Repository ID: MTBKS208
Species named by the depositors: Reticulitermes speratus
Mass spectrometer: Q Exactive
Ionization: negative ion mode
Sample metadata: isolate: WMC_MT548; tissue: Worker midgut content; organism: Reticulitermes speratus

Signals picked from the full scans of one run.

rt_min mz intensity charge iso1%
35.72 804.5742 3.8e4 - -
35.72 580.5286 2.7e4 - -
35.72 322.8856 2.2e4 - -
35.76 254.9562 4.5e4 - -
35.76 814.5579 3.8e4 1 58
35.76 673.5636 3.7e4 - -
35.76 802.5576 3.1e4 - -
35.76 898.5749 3.0e4 - -
35.76 320.8855 2.8e4 - -
35.79 257.9187 3.4e4 - -
35.79 791.5844 2.7e4 - -
35.79 808.5605 2.5e4 - -
35.79 792.5815 2.4e4 - -
35.79 264.8831 1.7e4 - -
35.82 371.0039 2.3e4 - -
35.82 324.9421 2.1e4 - -
35.82 698.9091 2.0e4 - -
35.82 475.9849 1.4e4 - -
35.86 712.5273 3.6e4 - -
35.86 346.9939 3.3e4 - -
35.86 1024.4446 2.1e4 - -
35.86 342.1166 1.8e4 - -
35.86 278.9868 1.8e4 - -
35.86 519.2383 1.7e4 - -
35.86 369.8593 1.4e4 - -
35.86 374.8944 1.3e4 - -
35.89 244.9849 1.6e4 - -
35.89 356.9209 1.3e4 - -
35.92 490.2849 2.2e4 - -
35.96 232.9310 2.1e4 - -
36.00 307.8555 2.6e4 - -
36.00 341.8795 1.9e4 - -
36.00 726.5430 1.7e4 - -
36.00 270.8906 1.5e4 - -
36.03 580.5295 2.7e4 - -
36.03 494.8258 2.4e4 - -
36.03 667.5137 2.0e4 - -
36.03 446.9038 1.7e4 - -
36.03 399.8535 1.4e4 - -
36.06 643.5252 3.7e4 - -
